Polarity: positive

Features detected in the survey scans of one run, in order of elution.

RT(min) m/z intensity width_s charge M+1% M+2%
0.97 874.077 2.6e1 4 - - -
0.97 184.073 2.4e1 4 - - -
0.98 495.020 4.5e1 7 - - -
1.00 210.944 2.6e1 3 - - -
1.01 230.995 1.3e1 4 - - -
1.01 322.977 1.9e1 7 - - -
1.01 116.047 8.1e0 4 - - -
1.02 119.087 7.1e0 6 - - -
1.04 126.973 9.1e0 5 - - -
1.05 134.046 1.7e1 3 - - -
1.07 543.140 2.1e1 5 - - -
1.07 157.014 2.5e1 7 - - -
1.07 143.956 1.9e1 4 - - -
1.08 152.054 8.1e0 3 - - -
1.08 101.027 7.1e0 5 - - -
1.09 322.966 2.0e1 6 - - -
1.09 334.972 1.4e1 7 - - -
1.09 305.141 1.1e1 7 - - -
1.09 203.046 9.1e0 2 - - -
1.09 358.956 9.1e0 5 - - -
1.10 205.952 2.8e1 6 - - -
1.11 185.014 3.0e1 4 - - -
1.11 277.032 3.0e1 4 - - -
1.11 321.972 2.5e1 5 - - -
1.11 286.921 1.0e1 5 - - -
1.12 348.075 3.1e1 6 - - -
1.12 361.999 1.2e1 3 - - -
1.12 185.957 1.1e1 5 - - -
1.13 102.094 1.7e1 15 - - -
1.13 131.050 7.1e0 3 - - -
1.15 141.962 2.9e1 5 - - -
1.20 148.057 2.4e1 5 - - -
1.20 128.958 1.8e1 11 - - -
1.20 185.951 1.3e1 4 - - -
1.21 113.966 2.8e1 19 - - -
1.23 114.970 8.6e0 4 - - -
1.24 128.954 2.1e1 6 - - -
1.24 118.947 1.0e1 8 - - -
1.24 117.939 9.1e0 4 - - -
1.24 134.047 8.1e0 6 - - -
1.25 275.990 2.1e1 8 - - -
1.25 152.056 2.0e1 4 - - -
1.25 116.071 8.1e0 10 - - -
1.27 101.023 1.1e1 10 - - -
1.27 406.997 1.0e1 4 - - -
1.28 142.967 7.1e0 6 - - -
1.29 112.053 2.4e1 2 - - -
1.29 143.962 1.6e1 17 - - -
1.29 133.059 8.1e0 7 - - -
1.30 136.063 3.8e1 3 - - -
1.31 130.050 1.7e1 10 - - -
1.33 259.964 1.4e1 9 - - -
1.33 175.115 8.7e0 4 - - -
1.33 193.939 8.1e0 6 - - -
1.34 186.963 1.1e1 5 - - -
1.34 113.969 3.0e1 6 - - -
1.35 130.971 2.6e1 8 - - -
1.36 212.963 1.1e1 4 - - -
1.36 461.975 9.0e0 5 - - -
1.37 227.016 1.3e1 4 - - -
1.38 448.972 1.1e1 5 - - -
1.38 407.000 9.1e0 5 - - -
1.39 130.968 2.3e1 8 - - -
1.40 322.085 1.7e1 6 - - -
1.40 115.042 1.3e1 8 - - -
1.40 145.012 8.1e0 5 - - -
1.40 434.977 7.1e0 4 - - -
1.40 104.106 1.6e1 8 - - -
1.40 433.985 1.1e1 8 - - -
1.40 123.056 1.0e1 3 - - -
1.40 247.047 8.1e0 5 - - -
1.41 191.022 1.4e1 4 - - -
1.41 273.945 1.3e1 4 - - -
1.41 185.966 9.1e0 7 - - -
1.42 152.057 8.1e0 5 - - -
1.42 432.986 8.1e0 4 - - -
1.43 114.976 8.6e0 5 - - -
1.45 277.047 9.5e0 5 - - -
1.46 443.970 2.3e1 4 - - -
1.47 228.054 3.3e1 4 - - -
1.47 407.983 8.1e0 5 - - -
1.47 134.047 7.1e0 4 - - -
1.48 338.091 4.8e1 3 - - -
1.48 452.993 2.7e1 3 - - -
1.48 106.050 1.0e1 4 - - -
1.49 263.963 2.6e1 4 - - -
1.49 514.136 1.2e1 3 - - -
1.50 230.995 3.9e1 3 - - -
1.50 189.127 2.3e1 4 - - -
1.50 436.991 1.6e1 5 - - -
1.50 407.034 1.3e1 3 - - -
1.50 112.011 1.2e1 3 - - -
1.50 158.015 9.6e0 3 - - -
1.51 440.981 4.6e1 4 - - -
1.51 215.017 3.9e1 4 - - -
1.51 147.030 3.7e1 3 - - -
1.51 409.027 3.4e1 3 - - -
1.51 346.125 1.7e1 4 - - -
1.51 291.961 2.3e1 3 - - -
1.51 248.033 1.9e1 3 - - -
1.51 289.963 1.0e1 5 - - -
1.52 145.957 9.1e0 3 - - -
1.53 188.094 1.8e1 3 - - -
1.53 114.967 9.3e0 7 - - -
1.54 113.967 3.8e1 12 - - -
1.54 166.074 1.3e1 3 - - -
1.56 202.958 1.0e1 5 - - -
1.58 130.968 2.6e1 9 - - -
1.58 170.082 1.8e1 6 - - -
1.58 135.945 8.1e0 3 - - -
1.59 130.051 4.2e1 5 - - -
1.60 129.013 1.4e1 5 - - -
1.62 228.969 2.2e1 3 - - -
1.62 322.587 2.2e1 4 - - -
1.63 246.146 9.5e0 6 - - -
1.64 102.091 2.0e1 28 - - -
1.65 182.085 1.5e1 3 - - -
1.65 114.975 1.3e1 4 - - -
1.66 158.963 4.0e1 4 - - -
1.67 128.953 2.6e1 8 - - -
1.67 130.971 2.4e1 7 - - -
1.67 147.046 1.4e1 2 - - -
1.67 118.939 8.1e0 10 - - -
1.68 117.937 1.7e1 2 - - -
1.68 185.954 9.1e0 6 - - -
1.68 127.042 9.1e0 5 - - -
1.73 158.966 3.9e1 3 - - -
1.73 323.081 2.2e1 6 - - -
1.75 148.065 8.1e0 5 - - -
1.76 330.062 2.7e1 4 - - -
1.76 338.086 8.1e0 4 - - -
1.77 145.932 2.2e1 5 - - -
1.78 514.128 2.7e1 5 - - -
1.79 117.937 1.7e1 5 - - -
1.80 130.054 3.3e1 5 - - -
1.80 696.066 8.1e0 4 - - -
1.81 158.963 5.4e1 6 - - -
1.82 143.960 1.7e1 7 - - -
1.83 104.103 8.1e0 4 - - -
1.84 130.966 3.0e1 5 - - -
1.85 229.156 4.1e1 4 - - -
1.87 538.133 3.5e1 6 - - -
1.87 667.062 2.2e1 4 - - -
1.87 485.110 1.5e1 5 - - -
1.88 269.167 4.4e1 3 - - -
1.88 289.975 4.3e1 3 - - -
1.88 119.052 3.9e1 3 - - -
1.88 298.567 3.2e1 4 - - -
1.88 217.957 2.3e1 4 - - -
1.88 102.095 2.3e1 9 - - -
1.88 308.582 2.1e1 3 - - -
1.88 361.004 2.0e1 4 - - -
1.88 242.565 1.2e1 3 - - -
1.88 218.968 9.0e0 4 - - -
1.89 159.030 1.6e1 5 - - -
1.89 410.064 7.1e0 2 - - -
1.90 219.056 1.2e1 4 - - -
1.91 213.117 7.1e0 5 - - -
1.92 128.955 2.6e1 3 - - -
1.92 142.054 1.3e1 4 - - -
1.94 205.030 2.3e1 4 - - -
1.94 145.933 1.2e1 5 - - -
1.98 121.071 1.4e1 4 - - -
2.00 142.968 7.1e0 4 - - -
2.00 186.960 2.0e1 3 - - -
2.00 153.081 1.2e1 4 - - -
2.04 111.023 1.0e1 7 - - -
2.07 114.974 1.4e1 7 - - -
2.07 136.075 9.1e0 3 - - -
2.08 143.964 9.1e0 7 - - -
2.10 261.155 1.4e1 3 - - -
2.10 117.935 9.1e0 5 - - -
2.11 128.952 3.4e1 9 - - -
2.11 130.968 4.5e1 7 - - -
2.13 251.121 8.1e0 4 - - -
2.14 154.996 1.7e1 3 - - -
2.15 422.115 2.6e1 3 - - -
2.17 102.093 2.2e1 14 - - -
2.19 114.972 1.6e1 7 - - -
2.20 568.141 4.8e1 4 - - -
2.20 478.112 1.3e1 4 - - -
2.21 158.002 1.0e1 2 - - -
2.21 110.014 8.1e0 3 - - -
2.21 115.969 7.1e0 4 - - -
2.24 111.020 1.2e1 3 - - -
2.27 139.022 8.1e0 6 - - -
2.28 130.969 4.7e1 28 - - -
2.28 202.950 8.1e0 6 - - -
2.30 155.003 2.5e1 4 - - -
2.31 538.127 4.7e1 4 - - -
2.32 189.124 2.3e1 3 - - -
2.32 109.030 8.1e0 4 - - -
2.33 117.939 1.1e1 7 - - -
2.36 284.150 7.1e0 3 - - -
2.37 158.003 1.3e1 9 - - -
2.37 139.029 1.0e1 5 - - -
2.40 113.966 5.0e1 42 - - -
2.41 114.973 1.2e1 5 - - -
2.42 102.093 2.3e1 10 - - -
2.42 121.087 1.0e1 4 - - -
